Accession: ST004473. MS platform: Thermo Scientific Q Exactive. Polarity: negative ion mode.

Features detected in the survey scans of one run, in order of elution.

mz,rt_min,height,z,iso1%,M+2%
857.937,17.38,8.6e4,-,-,-
636.493,17.39,3.5e5,-,-,-
950.928,17.39,3.3e5,-,-,-
717.995,17.39,2.5e5,-,-,-
686.962,17.39,2.4e5,-,-,-
796.959,17.39,2.3e5,-,-,-
811.950,17.39,2.1e5,-,-,-
693.440,17.39,1.6e5,-,-,-
670.481,17.39,1.5e5,-,-,-
681.948,17.39,1.3e5,-,-,-
938.947,17.40,4.1e5,-,-,-
562.971,17.40,4.0e5,-,-,-
689.476,17.40,3.8e5,-,-,-
599.456,17.40,3.7e5,-,-,-
664.984,17.40,3.4e5,-,-,-
717.967,17.40,3.3e5,-,-,-
669.967,17.40,3.3e5,-,-,-
730.478,17.40,3.2e5,-,-,-
345.223,17.40,2.9e5,-,-,-
619.020,17.40,2.9e5,-,-,-
811.979,17.40,2.7e5,-,-,-
486.007,17.40,2.6e5,-,-,-
742.959,17.40,2.4e5,-,-,-
642.982,17.40,2.3e5,-,-,-
171.027,17.40,2.3e5,-,-,-
248.997,17.40,2.2e5,-,-,-
677.466,17.40,2.2e5,-,-,-
804.952,17.40,2.2e5,-,-,-
115.070,17.40,2.1e5,-,-,-
724.985,17.40,2.0e5,-,-,-
701.457,17.40,2.0e5,-,-,-
828.991,17.40,1.7e5,-,-,-
756.042,17.41,3.3e5,-,-,-
710.969,17.41,3.3e5,-,-,-
824.962,17.41,2.9e5,-,-,-
897.497,17.41,2.5e5,-,-,-
770.949,17.41,2.4e5,-,-,-
103.040,17.41,2.3e5,-,-,-
427.300,17.41,1.7e5,-,-,-
404.999,17.41,1.5e5,-,-,-
636.994,17.42,3.9e5,-,-,-
927.468,17.42,3.7e5,-,-,-
582.968,17.42,3.5e5,-,-,-
210.000,17.42,3.0e5,-,-,-
792.985,17.42,2.8e5,-,-,-
644.974,17.42,2.8e5,-,-,-
891.525,17.42,2.7e5,-,-,-
563.013,17.42,2.6e5,-,-,-
558.454,17.42,2.5e5,-,-,-
920.045,17.42,1.6e5,-,-,-
493.492,17.43,3.7e5,-,-,-
700.955,17.43,3.5e5,-,-,-
763.951,17.43,3.5e5,-,-,-
344.813,17.43,3.3e5,-,-,-
751.984,17.43,3.2e5,-,-,-
932.526,17.43,1.9e5,-,-,-
823.985,17.43,1.9e5,-,-,-
426.737,17.43,1.8e5,-,-,-
615.954,17.43,1.7e5,-,-,-
742.457,17.43,1.0e5,-,-,-
979.948,17.44,3.0e5,2,97,-
616.986,17.44,2.5e5,-,-,-
551.448,17.44,2.3e5,-,-,-
794.938,17.44,2.1e5,-,-,-
138.988,17.44,1.5e5,-,-,-
513.488,17.45,4.1e5,-,-,-
903.505,17.45,3.6e5,-,-,-
345.220,17.45,3.5e5,-,-,-
604.517,17.45,3.2e5,-,-,-
891.025,17.45,3.2e5,-,-,-
307.998,17.45,3.0e5,-,-,-
850.526,17.45,2.7e5,-,-,-
410.004,17.45,2.3e5,-,-,-
138.020,17.45,1.8e5,-,-,-
895.019,17.45,9.6e4,-,-,-
245.997,17.45,8.9e4,-,-,-
692.974,17.46,4.1e5,-,-,-
607.472,17.46,4.1e5,-,-,-
471.986,17.46,3.9e5,-,-,-
537.017,17.46,3.7e5,-,-,-
534.981,17.46,2.8e5,-,-,-
592.977,17.46,2.8e5,-,-,-
396.972,17.46,2.7e5,-,-,-
712.964,17.46,2.4e5,-,-,-
783.459,17.46,2.2e5,-,-,-
292.003,17.46,2.2e5,-,-,-
480.969,17.46,1.7e5,-,-,-
717.019,17.47,3.4e5,-,-,-
996.988,17.47,1.6e5,-,-,-
944.007,17.48,4.1e5,2,77,-
640.458,17.48,4.0e5,-,-,-
603.972,17.48,2.9e5,-,-,-
674.981,17.48,2.4e5,-,-,-
621.999,17.48,2.2e5,-,-,-
374.006,17.48,2.2e5,-,-,-
551.444,17.48,2.2e5,-,-,-
726.978,17.48,2.0e5,-,-,-
307.003,17.48,1.8e5,-,-,-
130.061,17.48,1.8e5,-,-,-
180.038,17.48,1.6e5,-,-,-
655.960,17.48,9.9e4,-,-,-
144.024,17.49,4.1e5,-,-,-
342.979,17.49,4.0e5,-,-,-
932.027,17.49,3.5e5,-,-,-
390.034,17.49,3.4e5,-,-,-
804.956,17.49,2.7e5,-,-,-
942.998,17.49,2.7e5,-,-,-
225.027,17.49,2.6e5,-,-,-
968.969,17.49,2.6e5,-,-,-
909.925,17.49,2.5e5,-,-,-
124.002,17.49,2.5e5,-,-,-
550.623,17.49,2.4e5,-,-,-
746.987,17.49,2.4e5,-,-,-
769.023,17.49,2.2e5,-,-,-
374.014,17.49,2.1e5,-,-,-
554.991,17.50,4.1e5,-,-,-
82.003,17.50,2.3e5,-,-,-
141.194,17.50,2.2e5,-,-,-
607.973,17.50,2.1e5,-,-,-
225.994,17.51,2.0e5,-,-,-
541.979,17.51,1.7e5,-,-,-
197.049,17.51,1.6e5,-,-,-
918.979,17.52,2.8e5,-,-,-
262.877,17.52,2.6e5,-,-,-
568.010,17.52,2.4e5,-,-,-
322.995,17.52,1.8e5,-,-,-
745.919,17.52,1.8e5,-,-,-
794.967,17.52,1.8e5,-,-,-
404.999,17.52,1.8e5,-,-,-
553.960,17.52,1.8e5,-,-,-
860.938,17.52,1.6e5,-,-,-
799.969,17.52,1.6e5,-,-,-
568.986,17.52,2.4e5,-,-,-
602.978,17.52,1.7e5,-,-,-
365.964,17.52,1.5e5,-,-,-
563.956,17.52,1.5e5,-,-,-
510.016,17.52,1.5e5,-,-,-
651.937,17.53,3.0e5,-,-,-
561.976,17.53,2.9e5,-,-,-
712.964,17.53,2.8e5,-,-,-
322.001,17.53,2.1e5,-,-,-
614.958,17.53,1.9e5,-,-,-
314.969,17.53,1.5e5,-,-,-
212.091,17.53,1.5e5,-,-,-
688.945,17.53,1.4e5,-,-,-
517.452,17.53,1.2e5,-,-,-
756.954,17.53,6.5e4,-,-,-
577.949,17.54,3.5e5,1,38,-
263.149,17.54,2.5e5,-,-,-
696.933,17.54,2.3e5,-,-,-
573.956,17.54,2.2e5,-,-,-
442.965,17.54,2.0e5,-,-,-
528.932,17.54,2.0e5,-,-,-
180.042,17.54,1.7e5,-,-,-
120.020,17.54,1.6e5,-,-,-
121.014,17.54,1.6e5,-,-,-
565.941,17.54,1.4e5,-,-,-
101.011,17.54,1.3e5,-,-,-
138.988,17.54,1.2e5,-,-,-
140.009,17.54,1.0e5,-,-,-
536.948,17.55,2.6e5,-,-,-
412.967,17.55,2.5e5,-,-,-
778.936,17.55,2.2e5,-,-,-
614.929,17.55,2.2e5,-,-,-
606.942,17.55,1.9e5,-,-,-
232.966,17.55,1.7e5,-,-,-
227.005,17.55,1.5e5,-,-,-
422.969,17.55,1.2e5,-,-,-
158.989,17.56,4.0e5,-,-,-
475.950,17.56,3.8e5,-,-,-
548.957,17.56,3.3e5,-,-,-
744.912,17.56,1.8e5,-,-,-
662.909,17.56,1.8e5,-,-,-
600.935,17.56,1.8e5,-,-,-
454.946,17.56,1.8e5,-,-,-
487.931,17.56,1.7e5,-,-,-
682.938,17.56,1.7e5,-,-,-
480.966,17.56,1.3e5,-,-,-
369.972,17.56,1.1e5,-,-,-
533.977,17.56,1.1e5,-,-,-
447.968,17.56,1.0e5,-,-,-
508.938,17.56,1.0e5,-,-,-
328.001,17.56,9.9e4,-,-,-
226.028,17.56,9.8e4,-,-,-
361.993,17.56,9.8e4,-,-,-
590.942,17.56,9.4e4,-,-,-
495.946,17.57,3.3e5,1,30,-
466.954,17.57,3.2e5,-,-,-
384.951,17.57,3.2e5,-,-,-
532.926,17.57,2.5e5,-,-,-
157.994,17.57,2.1e5,-,-,-
329.980,17.57,2.0e5,-,-,-
388.923,17.57,1.7e5,-,-,-
646.878,17.57,1.7e5,-,-,-
451.975,17.57,1.6e5,-,-,-
96.977,17.57,1.3e5,-,-,-
307.003,17.57,1.2e5,-,-,-
490.915,17.57,9.3e4,-,-,-
413.944,17.57,9.1e4,-,-,-
572.919,17.57,8.4e4,-,-,-
158.995,17.57,7.8e4,-,-,-
196.994,17.58,4.0e5,-,-,-
196.983,17.58,2.7e5,-,-,-
330.964,17.58,2.0e5,-,-,-
580.906,17.58,1.9e5,-,-,-
518.931,17.58,1.9e5,-,-,-
232.979,17.58,1.9e5,-,-,-
280.969,17.58,1.8e5,-,-,-
564.875,17.58,1.8e5,-,-,-
380.935,17.58,1.7e5,-,-,-
498.902,17.58,1.6e5,-,-,-
173.957,17.58,1.4e5,-,-,-
426.936,17.58,1.3e5,-,-,-
410.904,17.58,1.0e5,-,-,-
362.972,17.58,6.9e4,-,-,-
302.948,17.59,3.8e5,-,-,-
101.981,17.59,3.5e5,-,-,-
458.910,17.59,3.4e5,-,-,-
245.997,17.59,1.4e5,-,-,-
232.925,17.59,1.2e5,-,-,-
177.983,17.59,1.1e5,-,-,-
264.008,17.59,1.1e5,-,-,-
492.907,17.59,1.1e5,-,-,-
155.066,17.59,8.7e4,-,-,-
261.979,17.59,7.7e4,-,-,-
574.911,17.59,7.3e4,-,-,-
95.010,17.59,7.2e4,-,-,-
299.006,17.59,7.1e4,-,-,-
494.886,17.59,7.0e4,-,-,-
138.971,17.59,6.7e4,-,-,-
354.962,17.59,6.5e4,-,-,-
638.891,17.59,6.5e4,-,-,-
222.915,17.60,4.0e5,-,-,-
180.932,17.60,2.4e5,-,-,-
368.920,17.60,2.3e5,-,-,-
141.967,17.60,1.9e5,-,-,-
304.855,17.60,1.5e5,-,-,-
482.871,17.60,1.5e5,-,-,-
305.196,17.60,1.5e5,-,-,-
408.912,17.60,9.3e4,-,-,-
99.926,17.60,8.7e4,-,-,-
329.177,17.60,7.2e4,-,-,-
435.944,17.60,5.8e4,-,-,-
87.020,17.60,5.6e4,-,-,-
402.917,17.60,5.4e4,-,-,-
119.035,17.61,3.1e5,-,-,-
436.928,17.61,2.3e5,-,-,-
140.999,17.61,2.3e5,-,-,-
298.932,17.61,2.2e5,-,-,-
354.925,17.61,1.9e5,-,-,-
416.900,17.61,1.7e5,-,-,-
248.961,17.61,1.7e5,-,-,-
158.939,17.61,1.3e5,-,-,-
117.929,17.61,1.2e5,-,-,-
242.965,17.61,8.1e4,-,-,-
238.958,17.61,6.6e4,-,-,-
99.047,17.61,6.2e4,-,-,-
506.832,17.61,6.1e4,-,-,-
322.950,17.61,5.5e4,-,-,-
247.977,17.61,5.4e4,-,-,-
284.962,17.61,4.8e4,-,-,-
400.868,17.62,2.0e5,-,-,-
246.858,17.62,1.7e5,-,-,-
97.000,17.62,1.4e5,-,-,-
356.904,17.62,1.0e5,-,-,-
178.963,17.62,9.0e4,-,-,-
414.946,17.62,6.6e4,-,-,-
542.892,17.62,5.7e4,-,-,-
263.959,17.62,4.6e4,-,-,-
452.902,17.62,4.4e4,-,-,-
220.945,17.63,3.6e5,-,-,-
206.950,17.63,1.7e5,-,-,-
326.909,17.63,1.3e5,-,-,-
202.953,17.63,1.1e5,-,-,-
220.919,17.63,5.7e4,-,-,-
78.981,17.63,5.1e4,-,-,-
283.029,17.63,4.2e4,-,-,-
306.919,17.64,2.2e5,-,-,-
272.922,17.64,1.6e5,-,-,-
96.939,17.64,1.6e5,-,-,-
244.906,17.64,1.0e5,-,-,-
271.946,17.64,1.0e5,-,-,-
262.929,17.64,9.1e4,-,-,-
178.934,17.64,9.0e4,-,-,-
346.912,17.64,8.5e4,-,-,-
94.951,17.64,8.3e4,-,-,-
190.955,17.64,5.7e4,-,-,-
440.861,17.64,5.6e4,-,-,-
156.928,17.64,5.5e4,-,-,-
272.947,17.64,5.2e4,-,-,-
122.968,17.64,5.2e4,-,-,-
264.934,17.64,4.9e4,-,-,-
144.975,17.65,4.1e5,-,-,-
278.932,17.65,8.5e4,-,-,-
258.047,17.65,6.6e4,-,-,-
378.886,17.65,6.2e4,-,-,-
99.047,17.65,5.4e4,-,-,-
263.150,17.65,4.3e4,-,-,-
460.889,17.65,4.0e4,-,-,-
167.989,17.65,3.6e4,-,-,-
268.925,17.66,3.7e5,-,-,-
100.010,17.66,3.5e5,-,-,-
334.896,17.66,3.2e5,-,-,-
99.038,17.66,2.5e5,-,-,-
98.975,17.66,2.3e5,-,-,-
181.088,17.66,2.1e5,-,-,-
247.106,17.66,8.7e4,-,-,-
330.881,17.66,6.0e4,-,-,-
205.065,17.66,5.8e4,-,-,-
198.966,17.67,1.9e5,-,-,-
140.999,17.67,1.5e5,-,-,-
264.908,17.67,1.2e5,-,-,-
182.989,17.67,9.8e4,-,-,-
310.878,17.67,7.7e4,-,-,-
312.914,17.67,6.6e4,-,-,-
113.024,17.67,5.8e4,-,-,-
256.996,17.67,5.4e4,-,-,-
367.882,17.67,5.0e4,-,-,-
332.943,17.67,4.7e4,-,-,-
140.799,17.67,4.3e4,-,-,-
249.956,17.67,3.7e4,-,-,-
95.980,17.68,3.2e5,-,-,-
96.939,17.68,1.9e5,-,-,-
96.960,17.68,1.6e5,-,-,-
204.913,17.68,1.3e5,-,-,-
164.978,17.68,1.2e5,-,-,-
94.951,17.68,9.3e4,-,-,-
180.952,17.68,7.3e4,-,-,-
440.887,17.68,7.2e4,-,-,-
347.886,17.68,7.2e4,-,-,-
342.896,17.68,6.5e4,-,-,-
80.012,17.68,6.5e4,-,-,-
198.937,17.68,6.4e4,-,-,-
114.936,17.68,4.7e4,-,-,-
134.973,17.68,3.3e5,-,-,-
107.036,17.68,7.4e4,-,-,-
91.030,17.68,7.3e4,-,-,-
76.970,17.69,3.3e5,-,-,-
224.916,17.69,2.1e5,-,-,-
320.914,17.69,6.2e4,-,-,-
113.024,17.69,6.0e4,-,-,-
352.006,17.69,5.6e4,-,-,-
177.987,17.69,5.2e4,-,-,-
180.977,17.70,6.3e4,-,-,-
417.323,17.70,4.6e4,-,-,-
304.901,17.70,3.6e4,-,-,-
130.061,17.71,1.8e5,-,-,-
97.000,17.72,2.0e5,-,-,-
99.047,17.72,6.4e4,-,-,-
95.010,17.73,1.1e5,-,-,-
96.985,17.73,6.3e4,-,-,-
136.017,17.73,4.3e4,-,-,-
143.999,17.74,5.2e4,-,-,-
96.960,17.75,2.0e5,-,-,-
98.974,17.75,1.7e5,-,-,-
99.038,17.75,1.5e5,-,-,-
254.961,17.75,9.0e4,-,-,-
222.913,17.75,7.1e4,-,-,-
96.939,17.77,2.3e5,-,-,-
94.951,17.77,1.1e5,-,-,-
78.936,17.77,8.1e4,-,-,-
158.944,17.77,6.1e4,-,-,-
162.893,17.77,4.4e4,-,-,-
114.980,17.79,5.9e4,-,-,-
113.024,17.80,6.4e4,-,-,-
97.000,17.81,2.3e5,-,-,-
196.929,17.81,5.8e4,-,-,-
248.987,17.81,5.3e4,-,-,-
145.971,17.81,4.4e4,-,-,-
96.960,17.82,1.6e5,-,-,-
118.952,17.82,1.2e5,-,-,-
136.962,17.82,7.5e4,-,-,-
159.009,17.82,5.5e4,-,-,-
154.941,17.84,4.3e4,-,-,-
141.967,17.84,3.8e4,-,-,-
179.050,17.84,3.7e4,-,-,-
99.038,17.85,1.2e5,-,-,-
98.975,17.85,9.7e4,-,-,-
97.000,17.86,2.4e5,-,-,-
95.010,17.86,1.1e5,-,-,-
214.940,17.86,7.0e4,-,-,-
142.075,17.86,4.4e4,-,-,-
96.960,17.87,1.8e5,-,-,-
123.902,17.88,4.9e4,-,-,-
180.932,17.88,4.2e4,-,-,-
95.010,17.89,1.1e5,-,-,-
155.065,17.89,6.4e4,-,-,-
99.038,17.90,1.1e5,-,-,-
99.047,17.91,6.6e4,-,-,-
91.030,17.91,5.3e4,-,-,-
96.939,17.92,2.6e5,-,-,-
96.985,17.95,7.1e4,-,-,-
97.000,17.97,2.4e5,-,-,-
112.052,17.98,2.9e5,-,-,-
155.066,17.99,9.3e4,-,-,-
365.052,18.00,8.8e4,-,-,-
291.055,18.01,4.7e4,-,-,-
145.042,18.02,2.2e5,-,-,-
267.094,18.02,1.4e5,-,-,-
309.105,18.02,1.0e5,-,-,-
